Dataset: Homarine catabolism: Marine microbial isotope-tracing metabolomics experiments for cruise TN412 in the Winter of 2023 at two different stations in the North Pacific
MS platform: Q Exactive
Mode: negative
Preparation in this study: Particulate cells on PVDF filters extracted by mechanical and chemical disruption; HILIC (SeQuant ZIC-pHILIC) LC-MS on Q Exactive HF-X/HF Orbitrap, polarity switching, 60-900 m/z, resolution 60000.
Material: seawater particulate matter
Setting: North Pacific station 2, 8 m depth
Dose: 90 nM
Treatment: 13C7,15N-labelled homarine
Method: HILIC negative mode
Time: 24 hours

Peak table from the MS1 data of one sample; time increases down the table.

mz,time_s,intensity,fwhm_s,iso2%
192.077,824,6.3e4,15,-
139.061,824,4.3e4,7,-
175.024,824,1.8e5,7,-
156.942,826,1.2e5,159,-
227.105,826,6.2e4,16,-
207.088,827,7.1e4,18,-
96.959,828,1.8e5,5,-
148.961,829,2.7e5,135,-
100.039,829,1.5e5,66,-
112.050,829,7.1e4,57,-
106.016,829,4.7e4,15,-
142.040,830,1.7e5,17,-
177.041,830,7.5e4,30,-
150.959,830,6.7e4,68,-
100.998,830,5.2e4,8,-
69.016,830,5.0e4,6,-
82.048,830,4.8e4,12,-
141.066,831,5.9e4,61,-
141.020,831,5.7e4,7,-
80.000,831,5.4e4,6,-
153.066,831,4.6e4,8,-
103.003,832,1.7e5,9,-
115.003,832,8.2e4,15,-
96.019,832,5.9e4,13,-
174.041,832,4.2e4,5,-
168.077,833,6.6e4,13,-
107.060,833,6.5e4,24,-
136.014,833,6.3e4,15,-
165.019,834,3.9e5,9,-
119.024,835,2.5e5,69,-
121.029,835,1.5e5,13,-
169.051,835,1.2e5,15,-
226.073,835,8.2e4,42,-
218.105,835,8.0e4,7,-
172.070,835,7.5e4,27,-
217.073,835,6.9e4,33,-
190.062,835,6.5e4,102,-
129.045,835,5.6e4,34,-
223.073,835,5.3e4,6,-
267.100,835,5.0e4,5,-
252.100,835,4.8e4,7,-
218.068,835,4.6e4,8,-
129.055,835,4.3e4,13,-
188.082,835,4.2e4,27,-
174.078,836,1.4e5,67,-
204.089,836,1.1e5,23,-
199.062,836,1.0e5,9,-
242.105,836,7.5e4,10,-
195.067,836,6.2e4,5,-
160.070,836,6.0e4,71,-
181.051,836,5.1e4,41,-
167.046,836,4.4e4,9,-
134.017,836,4.3e4,6,-
138.019,836,6.9e4,112,-
217.084,836,5.9e4,6,-
85.003,836,5.3e4,54,-
187.081,836,4.1e4,10,-
179.056,837,2.0e5,13,-
174.974,837,5.0e4,71,-
219.036,838,7.2e4,7,-
220.944,838,4.1e4,6,-
181.073,838,4.1e4,15,-
153.030,839,5.0e4,47,-
108.027,839,4.3e4,18,-
187.073,840,5.7e4,43,-
189.078,841,3.5e5,83,-
146.071,841,3.2e5,126,-
113.035,841,1.8e5,33,-
196.062,841,1.4e5,11,-
117.045,841,1.3e5,16,-
158.072,841,1.2e5,15,-
72.008,841,1.1e5,42,-
155.035,841,1.1e5,38,-
131.043,841,9.3e4,23,-
241.084,841,8.3e4,64,-
119.048,841,8.3e4,13,-
101.034,841,8.2e4,104,-
167.057,841,7.7e4,53,-
215.094,841,7.1e4,25,-
188.954,841,6.1e4,15,-
186.067,841,5.3e4,38,-
148.070,841,4.8e4,25,-
61.017,842,2.8e5,14,-
211.912,842,7.1e4,6,-
144.019,842,6.7e4,51,-
61.115,843,1.3e5,6,-
151.070,843,5.6e4,10,-
206.068,843,4.7e4,8,-
109.003,844,5.7e4,70,-
237.124,844,4.8e4,16,-
64.005,844,4.7e4,6,-
101.060,845,1.9e5,191,-
133.059,845,1.8e5,51,-
201.078,845,1.7e5,56,-
214.081,845,1.3e5,30,-
193.073,845,1.2e5,37,-
159.030,845,1.2e5,13,-
162.030,845,9.4e4,6,-
61.027,845,9.0e4,32,-
132.039,845,8.8e4,11,-
165.041,845,7.0e4,17,-
227.105,845,5.8e4,52,-
134.960,845,5.3e4,18,-
192.077,845,4.9e4,10,-
132.030,845,4.7e4,11,-
173.977,845,4.4e4,27,-
173.046,846,2.4e5,79,-
117.020,846,2.0e5,75,-
216.089,846,1.9e5,13,-
191.093,846,1.5e5,50,-
213.089,846,1.4e5,18,-
61.036,846,9.4e4,26,-
129.091,846,8.8e4,54,-
203.057,846,7.9e4,6,-
137.054,846,7.0e4,53,-
135.038,846,6.8e4,65,-
219.088,846,6.6e4,65,-
71.013,846,6.6e4,45,-
158.054,846,6.0e4,82,-
220.084,846,5.5e4,31,-
131.060,846,5.2e4,27,-
251.105,846,5.0e4,5,-
187.098,846,4.9e4,10,-
134.054,846,4.7e4,44,-
134.059,846,4.5e4,8,-
172.976,847,1.5e5,131,-
178.073,847,5.8e4,22,-
217.084,847,4.2e4,7,-
96.019,848,7.5e4,14,-
83.032,848,6.2e4,6,-
156.040,848,5.8e4,15,-
176.065,848,5.7e4,22,-
149.071,848,5.5e4,22,-
168.041,848,5.5e4,50,-
155.045,848,5.5e4,17,-
179.093,848,4.4e4,21,-
274.909,848,4.3e4,8,-
192.089,848,4.1e4,10,-
224.094,848,5.9e4,19,-
121.028,849,8.4e4,15,-
174.940,849,5.3e4,5,-
153.066,849,4.8e4,13,-
139.061,849,4.4e4,23,-
267.100,849,4.0e4,8,-
119.024,850,2.4e5,4,-
189.041,851,4.4e4,7,-
69.016,852,5.1e4,18,-
68.024,852,4.7e4,7,-
134.981,853,1.9e5,92,-
178.073,855,5.3e4,9,-
182.056,855,5.1e4,18,-
122.024,855,4.2e4,12,-
123.067,856,6.3e4,73,-
214.933,856,5.9e4,42,-
241.012,856,5.1e4,6,-
92.026,856,4.3e4,5,-
141.066,859,8.4e4,18,-
197.083,859,6.1e4,38,-
175.098,859,4.7e4,6,-
121.028,860,8.2e4,4,-
61.027,860,7.4e4,10,-
119.043,860,7.1e4,43,-
129.045,860,6.0e4,12,-
152.082,860,5.9e4,49,-
188.954,860,5.4e4,32,-
170.072,860,5.0e4,11,-
94.963,860,4.9e4,22,-
64.018,861,5.7e4,7,-
116.034,862,7.5e4,53,-
80.024,862,5.4e4,12,-
94.004,863,1.9e5,11,-
139.050,863,1.8e5,38,-
100.998,863,8.4e4,6,-
80.000,863,7.9e4,4,-
109.003,863,6.2e4,18,-
115.050,863,5.9e4,13,-
83.032,863,5.4e4,13,-
96.032,863,5.3e4,12,-
201.089,863,4.7e4,13,-
164.057,863,4.5e4,8,-
105.032,863,4.4e4,10,-
124.014,863,4.1e4,8,-
133.040,864,2.7e5,109,-
146.035,864,2.5e5,32,-
140.046,864,1.9e5,6,-
166.061,864,1.8e5,13,-
228.089,864,1.4e5,48,-
61.998,864,1.1e5,57,-
100.003,864,8.7e4,33,-
126.019,864,5.4e4,23,-
128.034,864,5.3e4,7,-
124.059,864,5.1e4,51,-
149.962,864,4.3e4,6,-
181.072,864,4.1e4,6,-
149.082,865,6.2e4,34,-
151.070,865,6.1e4,6,-
109.051,865,5.5e4,13,-
112.003,865,4.6e4,6,-
110.037,865,4.6e4,12,-
187.081,865,4.3e4,12,-
61.017,866,3.1e5,5,-
134.059,866,4.4e4,11,-
267.100,866,4.1e4,14,-
93.020,867,6.0e4,6,-
215.068,867,5.9e4,22,-
189.041,867,5.6e4,10,-
61.002,868,1.8e5,9,-
213.089,868,1.1e5,13,-
107.060,868,6.0e4,7,-
155.045,868,5.9e4,10,-
157.011,868,4.5e4,12,-
214.080,869,1.2e5,49,-
61.017,872,3.1e5,5,-
61.027,872,7.1e4,24,-
237.124,872,4.2e4,10,-
258.945,872,4.1e4,9,-
214.081,872,1.2e5,9,-
121.028,872,8.8e4,22,-
150.959,872,5.4e4,20,-
153.066,872,4.6e4,10,-
96.959,873,1.5e5,4,-
155.045,874,4.4e4,7,-
152.046,875,2.2e5,23,-
114.019,875,1.8e5,22,-
98.035,875,1.6e5,24,-
147.030,875,1.3e5,23,-
132.019,875,1.0e5,33,-
94.040,875,9.6e4,22,-
141.020,875,6.2e4,17,-
80.024,875,5.9e4,18,-
110.071,875,4.5e4,11,-
112.039,876,1.1e5,23,-
96.044,876,7.7e4,23,-
182.056,876,6.6e4,17,-
103.029,876,5.9e4,26,-
148.070,876,4.9e4,7,-
175.098,876,4.8e4,12,-
214.933,876,4.7e4,24,-
256.947,877,7.4e4,42,-
153.030,877,6.2e4,25,-
99.019,878,3.4e5,107,-
100.998,878,6.1e4,17,-
149.962,878,5.2e4,18,-
240.089,878,4.8e4,23,-
127.014,878,4.3e4,13,-
119.024,879,3.7e5,23,-
202.073,879,2.5e5,56,-
108.056,879,2.3e5,91,-
135.055,879,2.2e5,61,-
120.019,879,2.2e5,59,-
174.067,879,1.9e5,55,-
123.019,879,1.7e5,41,-
165.077,879,1.6e5,25,-
110.024,879,1.2e5,40,-
122.071,879,1.1e5,17,-
176.057,879,1.0e5,22,-
135.019,879,1.0e5,18,-
84.044,879,8.9e4,29,-
229.084,879,8.9e4,19,-
224.094,879,8.9e4,12,-
170.046,879,8.2e4,18,-
232.084,879,8.1e4,14,-
177.041,879,8.0e4,22,-
243.100,879,7.8e4,61,-
223.073,879,7.1e4,7,-
164.057,879,7.1e4,14,-
96.032,879,6.9e4,8,-
139.062,879,6.9e4,24,-
206.068,879,6.7e4,31,-
220.084,879,6.2e4,27,-
192.077,879,6.1e4,31,-
218.068,879,5.6e4,46,-
64.018,879,5.5e4,17,-
168.077,879,5.3e4,48,-
246.100,879,4.8e4,7,-
215.068,879,4.8e4,11,-
107.060,879,4.7e4,18,-
132.030,879,4.6e4,8,-
136.014,879,4.4e4,20,-
69.016,879,4.0e4,10,-
133.984,880,1.9e5,133,-
190.974,880,1.8e5,115,-
230.105,880,9.1e4,20,-
180.077,880,8.8e4,26,-
115.050,880,5.7e4,18,-
151.070,880,5.7e4,16,-
170.072,880,5.0e4,9,-
267.100,880,4.9e4,7,-
206.952,881,1.2e5,45,-
191.975,881,9.6e4,17,-
116.034,881,7.6e4,19,-
61.017,882,4.2e5,6,-
66.017,882,7.9e4,34,-
207.088,882,6.8e4,13,-
124.014,882,5.9e4,15,-
123.038,882,5.6e4,23,-
187.081,882,4.9e4,11,-
93.019,882,4.7e4,13,-
188.082,882,4.6e4,11,-
174.940,882,4.2e4,13,-
251.105,883,6.0e4,6,-
148.112,883,4.3e4,8,-
192.972,884,9.7e4,26,-
76.990,885,3.9e5,14,-
167.057,885,6.0e4,7,-
96.032,886,5.7e4,7,-
96.019,886,5.6e4,18,-
180.041,886,4.9e4,18,-
163.070,886,4.4e4,16,-
223.073,886,4.2e4,8,-
111.038,886,4.1e4,9,-
174.041,887,5.1e4,20,-
208.949,887,4.9e4,14,-
212.018,887,4.2e4,11,-
141.020,887,4.2e4,12,-
75.993,888,3.8e5,221,-
121.028,888,9.3e4,8,-
138.019,888,4.4e4,13,-
170.072,888,4.1e4,6,-
126.030,889,9.2e4,16,-
85.003,889,6.9e4,32,-
112.051,889,6.6e4,22,-
168.041,889,5.9e4,6,-
217.073,889,5.5e4,26,-
64.005,889,5.4e4,9,-
187.098,889,4.6e4,7,-
127.050,892,1.5e5,23,-
178.073,892,6.1e4,28,-
160.051,893,3.2e5,84,-
187.062,893,3.0e5,56,-
150.030,893,1.7e5,23,-
96.008,893,1.5e5,106,-
200.057,893,9.5e4,69,-
215.074,894,1.8e5,24,-
217.897,896,4.2e5,7,-
115.075,896,3.1e5,29,-
104.024,898,4.0e5,6,-
226.940,898,3.4e5,7,-
314.875,899,4.3e5,15,-
96.056,899,4.1e5,21,-
76.003,899,4.0e5,20,-
93.033,900,4.1e5,183,-
124.027,900,2.6e5,9,-
96.888,902,3.2e5,13,-
161.046,903,4.3e5,18,-
120.019,903,3.8e5,8,-
157.015,906,4.3e5,146,-
135.944,906,2.2e5,7,-
213.073,908,3.0e5,12,-
124.073,908,1.8e5,11,-
191.013,910,3.3e5,6,-
173.082,910,2.4e5,26,-
61.998,910,1.8e5,17,-
144.056,911,4.3e5,31,-
152.001,911,3.5e5,6,-
104.024,911,2.3e5,8,-
79.029,911,2.2e5,19,-
107.037,911,2.1e5,21,-
138.030,911,1.5e5,24,-
94.029,912,2.3e5,24,-
108.056,913,2.8e5,24,-
218.905,914,1.3e5,7,-
103.998,916,3.2e5,14,-
87.044,917,3.3e5,276,-
226.054,917,1.8e5,13,-
188.057,919,1.5e5,12,-
95.060,919,1.4e5,7,-
164.082,919,1.3e5,17,-
172.051,919,8.0e4,18,-
243.100,920,9.0e4,14,-
201.078,921,1.8e5,22,-
213.089,921,1.1e5,14,-
256.877,921,1.0e5,9,-
146.054,921,9.1e4,18,-
146.071,922,3.3e5,25,-
184.062,922,2.3e5,15,-
198.078,922,2.3e5,19,-
91.021,922,2.2e5,74,-
135.055,922,2.1e5,21,-
158.046,922,2.0e5,14,-
142.040,922,1.9e5,19,-
150.030,922,1.8e5,18,-
135.030,922,1.7e5,19,-
119.060,922,1.7e5,22,-
200.094,922,1.5e5,10,-
203.093,922,1.5e5,17,-
147.030,922,1.5e5,15,-
210.078,922,1.4e5,18,-
166.054,922,1.4e5,214,-
158.072,922,1.3e5,17,-
155.035,922,1.3e5,10,-
126.030,922,9.9e4,16,-
238.879,922,9.4e4,6,-
199.062,922,9.0e4,17,-
154.061,922,8.4e4,29,-
101.023,922,7.7e4,47,-
132.039,922,6.6e4,10,-
84.027,923,1.3e5,14,-
137.046,923,1.3e5,16,-
162.078,923,1.1e5,16,-
